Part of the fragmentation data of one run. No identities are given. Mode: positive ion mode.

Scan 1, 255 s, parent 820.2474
80.056/2861, 87.041/2700, 89.060/10000, 102.069/5498, 117.088/1832, 124.080/4856, 133.086/5947, 144.078/2122, 146.092/4050, 155.100/2927, 176.113/1254, 177.112/6108, 211.155/1383, 221.136/5854, 243.153/1962, 256.156/1736, 265.170/2347, 279.840/1318, 285.847/1832, 504.258/9033, 505.265/3601, 506.263/1639, 510.271/1639, 522.267/1576, 571.325/1287, 817.036/1672, 817.944/1447, 817.985/1287

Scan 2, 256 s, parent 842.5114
89.059/6821, 102.066/2834, 117.091/2654, 131.070/1859, 133.085/10000, 134.091/993, 146.092/2274, 155.099/1660, 165.092/776, 168.108/939, 177.108/6265, 199.125/1407, 212.133/1697, 221.134/993, 243.149/867, 265.161/1986, 287.173/975, 308.704/812, 331.205/1047, 333.190/1047, 337.147/776, 345.205/867, 353.209/1606, 488.292/1191, 504.264/1191, 839.739/1426, 839.998/867, 840.746/1913

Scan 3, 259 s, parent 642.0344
80.054/809, 87.043/1225, 89.060/8604, 102.066/1250, 117.090/1663, 124.080/2284, 133.085/10000, 144.076/2815, 146.092/2089, 166.089/4370, 168.105/1193, 175.092/875, 177.110/7139, 188.102/3396, 199.125/903, 210.114/2144, 221.135/2371, 232.127/2610, 235.790/1164, 243.148/1106, 254.141/2197, 265.145/1070, 276.156/1508, 279.819/947, 298.166/994, 463.253/806, 613.333/958, 642.034/1583

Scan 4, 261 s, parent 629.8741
80.054/1617, 87.043/1744, 89.058/8696, 102.067/4048, 111.073/387, 117.089/909, 124.079/3264, 131.067/593, 133.084/10000, 134.086/646, 144.075/820, 146.092/2211, 155.097/2323, 161.115/493, 166.089/1190, 168.104/1361, 175.094/679, 177.110/6299, 188.101/915, 190.118/876, 199.122/1925, 210.113/773, 221.134/2751, 232.126/419, 243.149/1576, 265.160/1237, 287.170/363, 381.310/469

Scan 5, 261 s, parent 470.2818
76.039/872, 89.062/571, 105.035/571, 133.085/857, 159.129/526, 161.129/646, 190.133/616, 194.107/646, 200.151/496, 210.113/556, 215.177/571, 223.142/602, 228.141/1008, 251.142/722, 296.201/677, 320.243/1399, 320.994/541, 338.252/1414, 339.260/571, 395.262/511, 413.238/526, 413.283/3804, 414.287/1309, 431.295/1880, 432.285/616, 437.426/511, 449.308/526, 470.283/10000

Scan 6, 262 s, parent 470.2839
89.060/900, 124.080/518, 133.084/984, 144.079/518, 145.099/434, 146.093/878, 171.116/444, 177.111/730, 199.142/709, 226.162/593, 228.183/561, 281.741/392, 320.243/571, 338.257/1831, 355.824/392, 357.924/434, 397.249/392, 413.285/4836, 414.283/974, 415.302/466, 426.122/392, 430.196/402, 431.291/2773, 432.294/1555, 449.304/1260, 453.688/476, 467.317/413, 470.283/10000

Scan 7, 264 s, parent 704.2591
80.053/1846, 87.045/2108, 89.058/8486, 102.067/3428, 117.089/2949, 124.081/5586, 131.070/1120, 133.084/10000, 142.091/1169, 146.093/3574, 155.096/1978, 175.096/1846, 177.110/9985, 190.119/2603, 193.113/1648, 199.123/3015, 210.116/1186, 221.136/3740, 232.128/1120, 239.148/1120, 265.157/1879, 279.823/1285, 287.167/1169, 329.689/989, 365.133/2191, 397.242/1483, 644.013/1219, 701.391/1549

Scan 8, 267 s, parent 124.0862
84.960/706, 90.946/613, 96.081/675, 99.949/491, 124.085/10000

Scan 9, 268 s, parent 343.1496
83.087/436, 105.033/3391, 116.072/324, 128.995/349, 131.054/324, 136.071/374, 163.073/10000, 164.080/1160, 179.138/337, 190.984/424, 203.097/698, 242.059/324, 265.041/324, 271.182/411, 282.276/436, 289.104/461, 292.975/362, 296.121/324, 306.145/349, 309.103/337

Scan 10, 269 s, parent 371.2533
105.054/5957, 131.082/7234, 149.058/5957, 171.115/10000, 193.994/5745, 225.086/6383, 225.153/5106, 243.922/8723, 244.184/9149, 247.928/6383, 253.192/5106, 278.986/5106, 283.951/5106, 288.924/6596, 288.974/5319, 296.944/5957, 297.720/5957, 304.155/5319, 307.989/5745, 325.174/5106, 338.717/7234, 343.148/5745, 348.666/5319, 348.929/6383, 348.994/9149, 353.247/6596, 356.672/8085, 369.357/9149

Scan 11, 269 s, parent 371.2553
95.087/2662, 147.114/2753, 167.085/3119, 181.102/2935, 197.146/2935, 199.143/2843, 212.913/4864, 229.163/2662, 244.916/2662, 246.917/2753, 251.022/2662, 255.139/3119, 257.151/2935, 312.116/2753, 327.937/3762, 328.010/4405, 328.993/3211, 335.216/6146, 342.214/2753, 342.669/2935, 349.008/10000, 351.305/3119, 352.829/3211, 353.237/6973, 355.243/4037, 358.009/7979, 360.013/9816, 369.293/4129

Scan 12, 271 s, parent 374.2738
145.100/644, 147.114/365, 159.114/488, 173.130/316, 185.132/471, 199.146/429, 213.160/880, 227.176/488, 239.176/900, 245.151/767, 254.200/650, 319.236/321, 337.249/569, 355.260/10000, 356.263/2532, 357.269/363, 374.275/1139

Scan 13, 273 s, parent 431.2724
95.084/488, 105.029/488, 118.123/438, 145.099/421, 149.061/522, 149.136/421, 150.098/573, 178.999/471, 179.128/522, 180.117/471, 183.084/573, 230.007/555, 231.178/539, 243.005/421, 256.020/421, 277.068/657, 281.227/539, 283.023/471, 333.199/471, 337.249/555, 352.869/454, 354.168/488, 356.255/640, 369.021/454, 412.286/2137, 413.285/573, 414.288/1700, 431.273/10000

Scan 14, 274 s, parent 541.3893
95.081/1100, 117.091/10000, 123.041/939, 147.105/842, 159.134/874, 162.114/906, 175.132/2717, 213.159/1036, 215.021/1327, 231.161/842, 233.177/1489, 251.073/971, 267.042/971, 291.216/2556, 324.298/1133, 333.167/1165, 337.106/1100, 366.122/842, 371.166/971, 407.051/1392, 441.330/9224, 442.322/2395, 444.064/1003, 455.116/906, 458.331/1165, 459.340/2944, 495.156/1100, 496.968/1003

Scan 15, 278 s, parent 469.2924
119.087/316, 149.131/372, 158.080/407, 161.130/661, 175.112/341, 175.145/504, 177.126/353, 199.143/347, 201.161/971, 213.162/312, 215.176/636, 238.139/428, 252.157/428, 321.256/667, 339.267/1058, 340.270/407, 412.281/560, 414.296/10000, 415.300/3083, 416.307/648, 426.265/624, 432.307/3071, 433.311/781, 444.279/785, 450.312/457, 451.285/453, 451.782/446, 452.240/686

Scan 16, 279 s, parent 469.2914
135.116/362, 158.080/651, 159.113/400, 161.133/449, 163.146/388, 175.146/477, 177.129/415, 201.163/1715, 202.166/358, 215.177/570, 238.143/384, 321.255/1011, 339.266/1422, 408.253/386, 414.297/10000, 415.300/3157, 416.309/665, 426.266/647, 432.308/2231, 433.271/378, 433.309/740, 444.275/930, 450.317/607, 451.280/469, 452.244/890, 452.280/352, 454.283/558, 460.278/364

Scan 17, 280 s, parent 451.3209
76.039/388, 133.100/315, 135.115/339, 147.116/366, 149.131/338, 158.079/596, 159.115/305, 161.130/480, 175.146/490, 177.126/347, 189.161/359, 201.162/905, 215.177/601, 254.200/346, 321.254/800, 339.265/1593, 340.268/475, 414.297/10000, 415.300/3142, 416.304/479, 432.307/2478, 433.310/845

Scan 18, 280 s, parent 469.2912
133.102/376, 147.116/379, 149.133/407, 158.081/469, 159.118/422, 175.146/595, 177.125/402, 201.162/897, 215.176/641, 321.254/673, 339.265/1116, 340.270/453, 414.296/10000, 415.301/2455, 416.298/489, 426.263/570, 432.308/2612, 433.307/946, 444.272/508, 450.317/461, 451.282/858, 451.786/519, 452.245/677, 454.287/406, 462.287/399

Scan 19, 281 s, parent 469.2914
133.099/357, 158.082/454, 159.117/420, 161.131/611, 175.148/512, 177.127/452, 185.130/334, 187.145/376, 199.147/348, 201.161/1481, 215.178/708, 238.145/344, 321.254/673, 339.267/1250, 340.269/549, 412.285/320, 414.296/10000, 415.299/3330, 416.305/496, 426.264/616, 432.307/1907, 433.309/1040, 444.276/936, 450.316/503, 451.283/795, 452.244/643, 454.290/632, 462.286/364

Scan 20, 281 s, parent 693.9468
161.131/544, 189.129/554, 201.163/549, 215.176/521, 252.161/497, 339.267/1418, 414.295/10000, 415.302/2852, 416.308/578, 426.264/568, 432.308/4165, 433.314/927, 444.276/836, 450.317/759, 452.244/616, 470.252/1528, 471.260/688, 472.301/1758, 473.304/774, 488.264/7051, 489.266/1810, 490.269/626, 506.275/6406, 507.280/1571, 508.287/487, 524.284/2188, 525.280/540, 693.956/597

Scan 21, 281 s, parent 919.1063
339.264/349, 414.297/2493, 415.300/885, 432.310/1055, 450.319/867, 472.300/10000, 473.302/2323, 474.307/362, 488.265/795, 489.266/325, 506.274/574, 693.945/368, 694.450/327, 899.638/308

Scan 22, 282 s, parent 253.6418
85.028/1824, 100.108/2013, 105.032/1824, 109.098/1761, 111.078/2013, 113.985/3835, 161.034/1824, 168.020/4717, 172.004/3271, 178.118/1887, 215.140/1887, 217.118/3333, 220.989/1698, 234.774/1887, 235.155/1698, 237.118/1636, 243.067/1510, 244.124/3459, 245.137/10000

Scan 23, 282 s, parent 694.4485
119.082/467, 149.129/445, 161.132/578, 177.127/460, 201.163/719, 321.263/452, 339.260/993, 340.264/556, 414.297/10000, 415.299/2424, 416.306/786, 426.262/1438, 432.310/3269, 433.310/1578, 444.271/697, 452.249/519, 462.293/615, 470.256/1667, 472.302/1698, 473.309/482, 488.263/7524, 489.260/756, 490.263/563, 506.277/4856, 507.284/1986, 508.286/504, 524.288/2009, 525.293/1216

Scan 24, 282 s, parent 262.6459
81.070/8228, 93.075/4062, 107.082/6978, 113.033/3542, 149.136/3750, 150.004/6875, 161.125/2812, 168.014/9272, 190.129/3125, 205.799/3230, 214.142/3750, 217.100/3125, 223.141/3125, 226.129/4167, 232.153/3333, 237.813/3125, 249.879/2917, 254.142/10000, 255.202/4167, 258.711/4062, 261.126/10000

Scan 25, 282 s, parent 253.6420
76.040/10000, 79.057/6167, 113.989/7002, 122.104/4666, 133.102/3833, 149.132/4333, 163.129/4333, 173.120/3833, 175.061/5000, 188.113/5835, 198.099/3999, 217.126/5332, 220.027/3999, 226.102/4834, 230.058/3999, 232.077/6167, 236.132/4666, 245.144/10000, 252.127/4500

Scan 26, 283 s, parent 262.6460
79.058/2766, 83.086/10000, 113.986/2874, 119.090/3086, 123.117/2979, 145.099/2659, 148.067/4148, 150.009/2766, 151.055/2554, 159.116/3403, 161.129/3403, 163.081/4148, 168.018/2979, 175.148/4788, 187.153/2659, 196.068/2659, 226.127/3618, 234.148/2766, 236.140/4468, 244.121/2979, 245.114/3191, 254.203/3403

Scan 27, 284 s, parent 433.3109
76.040/401, 158.079/821, 159.116/328, 161.132/424, 173.128/314, 175.149/410, 177.126/396, 201.163/939, 213.161/599, 215.183/359, 321.254/778, 339.265/1581, 340.267/465, 414.298/10000, 415.300/3259, 416.298/526

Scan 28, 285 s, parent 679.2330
337.103/3948, 338.104/938, 365.133/10000, 366.136/1859, 367.137/444

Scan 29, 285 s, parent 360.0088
105.031/2018, 106.038/404, 126.083/349, 136.045/330, 150.059/422, 163.018/385, 163.074/10000, 164.078/1816, 193.089/514, 201.123/330, 277.151/367, 319.118/569, 323.240/367, 330.942/349, 333.249/459, 341.247/330, 343.054/349, 358.256/569

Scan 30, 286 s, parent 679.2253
337.103/5269, 338.107/1364, 365.067/340, 365.133/10000, 366.137/2732

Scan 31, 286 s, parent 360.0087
77.061/842, 81.070/488, 105.033/1353, 106.037/488, 109.100/377, 137.015/399, 150.064/443, 163.073/10000, 163.100/754, 164.077/1464, 169.091/820, 175.124/377, 179.066/554, 184.092/399, 202.097/532, 223.160/554, 231.923/532, 239.870/621, 255.140/532, 269.148/621, 312.005/554, 325.248/443

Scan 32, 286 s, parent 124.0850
84.044/1020, 116.970/447, 124.086/10000

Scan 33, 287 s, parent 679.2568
337.103/5557, 338.105/722, 365.135/10000, 366.138/1208, 367.134/369

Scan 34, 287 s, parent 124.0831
84.958/734, 102.972/608, 124.085/10000

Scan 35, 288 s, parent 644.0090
124.080/1046, 131.088/862, 149.058/2062, 159.052/923, 165.082/892, 197.076/769, 198.117/984, 203.049/769, 217.011/769, 254.205/1230, 259.166/892, 307.147/831, 323.164/1046, 337.097/1661, 408.253/831, 423.174/892, 469.245/831, 484.129/800, 492.014/831, 494.256/1016, 520.731/923, 575.808/892, 582.000/1077, 584.275/984, 586.972/984, 610.743/954, 640.992/1477, 644.009/10000

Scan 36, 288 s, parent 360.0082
97.100/699, 105.031/1321, 118.978/596, 134.105/596, 141.084/518, 149.056/596, 154.043/648, 156.076/751, 161.127/544, 163.073/10000, 164.074/1295, 169.099/466, 181.051/570, 184.003/544, 190.127/648, 194.901/492, 201.126/674, 224.110/518, 229.119/648, 236.988/1166, 247.932/518, 274.988/544, 293.175/518, 297.216/570, 301.754/1373, 307.078/544, 313.194/881, 337.137/777

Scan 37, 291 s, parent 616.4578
117.088/3005, 212.912/3157, 243.938/4958, 245.935/9170, 246.919/5044, 247.929/5366, 267.939/3955, 269.936/4465, 285.950/4312, 287.945/3293, 289.939/3276, 290.924/2615, 311.942/3142, 331.951/5552, 349.960/3616, 351.956/4177, 365.318/2683, 373.961/3582, 383.328/6313, 384.330/2700, 393.970/6011, 413.972/5537, 455.984/3157, 475.987/5332, 477.985/3208, 540.004/10000, 558.010/2988, 616.455/6504

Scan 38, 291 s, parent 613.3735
117.093/1797, 138.070/989, 141.017/989, 161.136/859, 175.128/938, 190.119/1094, 201.169/1146, 206.921/807, 239.157/833, 254.201/1744, 257.188/807, 273.238/833, 286.264/1016, 290.103/859, 365.314/1588, 383.327/10000, 384.323/1693, 401.343/3489, 402.348/938, 466.684/886, 541.346/989, 559.363/2864, 560.363/2213, 561.383/1068, 575.172/833, 577.368/2213, 578.374/1302, 599.420/911

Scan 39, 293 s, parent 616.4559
204.973/3320, 212.913/5044, 241.945/3303, 243.937/5337, 244.923/4883, 245.935/9326, 246.919/6440, 247.930/4192, 267.938/4065, 269.937/4863, 285.948/4446, 287.945/4663, 289.942/6025, 290.922/3140, 309.948/3684, 331.948/6133, 349.966/4265, 351.958/3049, 373.966/3030, 383.329/3049, 393.969/9546, 413.973/6025, 415.968/3193, 455.978/4102, 475.990/7148, 477.983/3521, 540.001/10000, 558.012/4482

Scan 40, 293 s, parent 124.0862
123.053/528, 123.072/340, 124.038/1170, 124.065/698, 124.086/10000

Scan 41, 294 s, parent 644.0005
137.130/3675, 149.060/5293, 160.053/4704, 206.099/4559, 208.036/4264, 255.085/3528, 258.951/4264, 263.949/5000, 271.109/5736, 319.001/4116, 331.162/3971, 333.198/4264, 337.106/10000, 338.117/4116, 349.172/3383, 376.085/3675, 412.278/6617, 416.307/3383, 443.176/4264, 468.061/4264, 488.271/5588, 503.704/6765, 505.262/4704, 543.417/3528, 548.230/4264, 577.599/4704, 581.081/3675, 641.915/5884

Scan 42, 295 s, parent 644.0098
149.061/1129, 169.022/524, 173.106/504, 181.094/685, 185.063/504, 188.915/524, 247.049/504, 262.162/504, 315.128/645, 336.784/605, 339.263/645, 371.222/524, 381.005/524, 407.049/504, 427.279/625, 467.184/504, 472.278/565, 472.541/504, 488.268/645, 512.265/524, 523.561/504, 563.063/746, 582.030/726, 591.165/645, 640.911/585, 641.004/1572, 641.913/746, 644.005/10000

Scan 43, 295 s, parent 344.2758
77.011/318, 85.027/994, 105.032/3032, 149.059/318, 158.929/344, 161.165/318, 162.107/424, 163.042/344, 163.074/10000, 164.078/1444, 171.035/424, 204.046/371, 225.033/530, 232.966/358, 240.231/384, 252.004/344, 255.059/305, 285.212/410, 287.039/318, 311.169/450, 325.238/358, 342.268/331, 344.280/1735

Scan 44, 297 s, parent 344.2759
85.028/809, 105.033/1213, 106.034/341, 129.067/341, 163.074/10000, 164.074/1265, 194.984/354, 217.135/392, 249.250/493, 259.047/303, 277.876/455, 278.045/303, 283.039/480, 285.202/569, 295.030/354, 303.047/316, 318.925/316, 325.200/367, 327.257/379, 336.126/367, 341.820/417, 342.262/1151, 344.276/4312

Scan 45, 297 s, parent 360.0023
106.036/745, 142.948/776, 149.056/1118, 163.075/10000, 164.072/1118, 176.027/683, 189.166/559, 197.032/807, 203.110/901, 207.066/870, 209.167/745, 215.025/621, 222.095/901, 237.064/714, 241.105/621, 243.136/776, 247.026/528, 256.258/901, 269.929/621, 302.044/776, 305.140/621, 317.057/870, 344.195/870, 344.256/683, 349.004/963, 358.166/652, 358.225/1118, 358.267/652

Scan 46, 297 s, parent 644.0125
140.066/655, 149.052/502, 201.015/568, 221.091/568, 222.123/961, 233.075/939, 268.988/699, 273.145/808, 275.071/546, 325.161/568, 335.107/590, 335.185/590, 337.104/873, 361.209/983, 401.126/829, 412.281/611, 419.041/546, 428.708/699, 472.334/1005, 479.144/524, 536.142/633, 573.728/611, 602.044/764, 603.023/568, 604.027/524, 607.182/699, 640.999/786, 644.004/10000

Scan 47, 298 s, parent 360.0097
105.033/1039, 147.074/374, 161.132/333, 163.074/10000, 164.072/478, 178.080/457, 197.100/374, 199.112/624, 204.974/374, 246.981/665, 266.030/437, 266.967/333, 271.011/624, 271.080/561, 283.145/520, 286.136/499, 301.127/540, 302.062/416, 320.103/437, 326.236/374, 327.010/520, 328.008/748, 333.254/624, 337.057/624, 339.012/353, 342.191/1185, 343.195/478, 358.225/915

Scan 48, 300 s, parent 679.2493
337.099/5674, 338.105/758, 365.133/10000, 366.080/368, 366.138/3286, 367.142/361, 367.166/361

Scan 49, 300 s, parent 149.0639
77.035/716, 105.032/10000, 121.023/716, 122.065/657, 126.963/746, 130.088/686, 132.056/1104, 134.039/627, 146.005/836

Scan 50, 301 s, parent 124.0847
84.960/10000, 107.057/5579, 113.953/3077

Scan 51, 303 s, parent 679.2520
337.055/348, 337.101/7275, 338.106/1362, 365.135/10000, 366.137/3501

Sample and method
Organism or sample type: Homo sapiens
Acquired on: impact
Clinical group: healthy
Extract: ethanol-water (9:1)
Method: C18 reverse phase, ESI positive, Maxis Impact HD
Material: feces
Time: day 0
Study: Malawi Legume Study
